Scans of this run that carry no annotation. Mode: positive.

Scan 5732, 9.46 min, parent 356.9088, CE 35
90.976(999), 220.934(934), 70.065(349), 288.922(317), 296.295(301), 255.154(190), 308.995(189)

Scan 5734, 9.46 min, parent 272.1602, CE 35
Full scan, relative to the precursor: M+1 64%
173.092(999), 116.070(760), 70.065(533), 72.081(512), 77.995(473), 240.850(455), 80.086(390)

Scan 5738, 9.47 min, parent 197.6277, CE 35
91.054(999), 58.065(935), 159.086(585), 59.073(547), 168.091(394), 188.781(307), 103.923(293), 53.997(281)

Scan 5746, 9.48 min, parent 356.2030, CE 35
356.203(999), 270.922(392), 236.769(384), 133.164(376), 149.916(365), 272.814(363), 70.065(342)

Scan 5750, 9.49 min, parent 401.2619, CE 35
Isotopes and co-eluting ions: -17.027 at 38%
89.059(999), 376.373(676), 156.957(664), 387.836(635), 129.030(568), 220.856(563)

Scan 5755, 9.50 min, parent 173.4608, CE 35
173.463(999), 64.579(259), 50.826(247), 63.538(237), 86.271(233), 69.867(219), 68.717(215)

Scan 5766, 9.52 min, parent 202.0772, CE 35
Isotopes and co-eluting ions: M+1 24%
202.078(999), 173.459(83), 105.683(37), 124.600(36), 158.673(36), 94.811(36), 65.638(35), 113.747(35), 100.613(34), 57.114(33), 85.003(33), 71.697(32), 112.343(32)

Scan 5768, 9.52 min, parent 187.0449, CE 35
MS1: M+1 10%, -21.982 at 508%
187.045(999), 88.021(247), 119.975(208), 118.967(153), 80.005(96), 133.171(92), 86.078(90), 131.882(81)

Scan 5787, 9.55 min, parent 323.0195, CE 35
187.045(999), 186.912(76), 265.753(68), 107.097(67), 237.975(63)

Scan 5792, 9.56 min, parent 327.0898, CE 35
98.984(999), 327.090(483), 89.059(74), 174.992(71), 158.086(59), 161.890(58), 299.872(56), 77.983(56), 306.806(55), 256.763(54), 210.862(54), 77.981(53), 216.168(52), 259.212(49)

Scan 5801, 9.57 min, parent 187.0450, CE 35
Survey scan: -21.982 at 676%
187.045(999), 88.021(592), 118.967(426), 119.975(327), 145.007(201), 78.022(176), 68.957(170), 63.053(165), 58.935(162), 110.056(160), 55.054(156)

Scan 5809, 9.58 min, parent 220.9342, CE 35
90.976(999), 131.132(205), 59.075(205), 67.006(186)

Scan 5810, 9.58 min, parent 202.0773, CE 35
202.077(999), 173.461(85), 147.354(60), 147.365(51), 147.375(48), 147.335(42), 147.345(41), 56.521(41), 147.383(34), 88.260(34), 120.436(31), 167.781(31), 71.385(31), 111.552(30), 132.939(30), 115.759(29), 96.526(29), 131.235(29)

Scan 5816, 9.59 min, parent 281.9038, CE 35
90.976(999), 149.980(348), 230.850(338), 100.119(308), 171.083(291), 76.999(288)

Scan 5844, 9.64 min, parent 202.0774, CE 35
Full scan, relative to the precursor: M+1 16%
202.077(999), 149.986(34), 124.065(32), 61.048(32), 64.980(31), 149.147(31), 105.968(29), 188.780(27)

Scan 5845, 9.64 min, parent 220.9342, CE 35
90.976(999), 173.458(785), 173.465(397), 130.819(351), 64.438(331), 58.543(325), 161.852(310), 132.835(306), 62.302(302), 54.415(300), 57.481(267), 56.735(262)

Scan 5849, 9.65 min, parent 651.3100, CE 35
89.059(999), 404.036(622), 97.032(572), 100.868(552)

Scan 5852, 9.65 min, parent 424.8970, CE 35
90.976(999), 220.934(792), 288.921(579), 239.149(248), 129.056(196), 72.998(188), 206.963(186), 312.865(182), 275.953(178), 219.042(175)

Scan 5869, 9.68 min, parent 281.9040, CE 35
90.976(999), 250.261(592), 254.012(584), 174.787(572), 58.018(520)

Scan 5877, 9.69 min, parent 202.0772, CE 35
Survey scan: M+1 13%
202.077(999), 82.925(38), 90.921(34), 75.894(33), 141.829(33), 136.107(33)

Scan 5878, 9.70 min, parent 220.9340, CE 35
173.461(999), 90.976(777), 173.454(209), 201.822(205), 95.527(194), 95.145(178), 112.868(177), 73.814(173), 134.546(173), 118.219(172), 148.579(163), 62.227(156)

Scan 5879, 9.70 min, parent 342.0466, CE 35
274.059(999), 186.991(485), 214.985(241), 260.984(238), 258.257(212), 251.919(180)

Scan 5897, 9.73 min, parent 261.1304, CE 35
261.130(999), 86.096(708), 84.044(533), 156.121(337), 132.102(313), 135.961(258), 159.920(242), 123.850(236), 63.061(225)

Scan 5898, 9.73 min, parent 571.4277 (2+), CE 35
147.353(999), 147.364(985), 173.463(949), 133.085(893), 147.373(887), 173.456(708), 463.526(598), 764.374(586), 177.111(564), 147.382(543), 449.287(469), 230.276(461), 147.346(455), 430.454(455), 174.332(425), 164.967(390), 127.290(352), 133.295(338), 112.913(335), 111.631(320)

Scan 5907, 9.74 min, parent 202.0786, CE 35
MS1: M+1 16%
202.077(999), 156.110(36), 86.060(33), 84.058(31)

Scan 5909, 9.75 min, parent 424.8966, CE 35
220.934(999), 90.976(867), 288.921(859), 239.149(275), 149.038(250), 95.987(234), 140.114(225), 202.202(224), 196.879(215)

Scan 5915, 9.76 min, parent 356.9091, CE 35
220.934(999), 90.976(994), 288.921(378), 296.294(346), 198.179(209), 290.778(209), 175.992(205), 159.009(197)

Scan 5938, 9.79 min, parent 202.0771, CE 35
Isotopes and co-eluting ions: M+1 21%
202.077(999), 173.057(41), 105.862(40), 75.951(39), 71.096(37), 110.143(34)

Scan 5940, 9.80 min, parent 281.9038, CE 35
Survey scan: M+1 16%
90.976(999), 108.083(476), 57.022(449), 58.009(417), 247.952(392), 119.076(389), 78.953(385)

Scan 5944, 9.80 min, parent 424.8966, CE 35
90.976(999), 220.934(737), 288.921(501), 239.148(291), 392.103(206), 71.078(188), 162.941(184), 184.137(181), 166.841(176), 334.367(174), 238.290(165)

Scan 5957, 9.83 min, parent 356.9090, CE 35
90.976(999), 220.934(723), 288.921(506), 296.295(413), 303.743(243), 146.974(233), 238.041(222), 108.002(215)

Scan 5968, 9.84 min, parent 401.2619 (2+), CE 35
173.462(999), 89.059(672), 412.680(504), 799.897(483), 199.125(470), 306.154(459), 371.488(454), 353.560(413), 156.631(378), 96.722(312), 118.951(304), 99.777(269), 107.853(267), 94.081(246), 94.567(243), 98.097(231), 92.721(203)

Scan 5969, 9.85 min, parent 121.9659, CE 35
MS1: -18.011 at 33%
106.265(999), 50.803(987), 90.176(943), 79.363(890), 69.406(881), 84.971(869), 77.209(846), 76.715(840)

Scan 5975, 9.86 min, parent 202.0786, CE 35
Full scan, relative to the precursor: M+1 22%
202.077(999), 139.086(37), 73.075(35), 105.013(32), 121.873(32)

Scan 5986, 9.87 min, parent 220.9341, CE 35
90.976(999), 206.001(344), 196.969(325), 71.051(311), 95.880(276), 97.031(253), 76.996(245)

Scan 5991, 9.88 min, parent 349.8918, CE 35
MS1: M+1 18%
90.976(999), 61.046(312), 151.096(306), 73.037(244), 326.193(219), 188.795(205)

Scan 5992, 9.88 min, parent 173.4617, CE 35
173.459(999), 50.486(192), 74.641(180), 157.579(169), 131.402(164), 70.065(162), 53.660(145), 61.113(141)

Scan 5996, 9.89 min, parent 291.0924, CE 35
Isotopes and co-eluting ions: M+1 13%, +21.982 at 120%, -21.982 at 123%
174.013(999), 162.050(930), 164.920(351), 246.071(350), 291.092(335), 86.047(300)

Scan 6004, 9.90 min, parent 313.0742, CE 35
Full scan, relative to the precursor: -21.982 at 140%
313.074(999), 203.900(136), 142.977(116), 119.063(103)

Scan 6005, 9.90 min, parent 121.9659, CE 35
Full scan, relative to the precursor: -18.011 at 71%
52.436(999), 90.655(944), 54.432(891), 98.052(832), 73.320(828), 54.129(825)

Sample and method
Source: Homo sapiens
Instrument: Obitrap ID-X Tribrid
Sample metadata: time: 219 days post-mortem; method: HILIC, positive ESI, metabolomics; clinical group: deceased body donor; decomposition stage: Skeletonised; material: tibial bone
Data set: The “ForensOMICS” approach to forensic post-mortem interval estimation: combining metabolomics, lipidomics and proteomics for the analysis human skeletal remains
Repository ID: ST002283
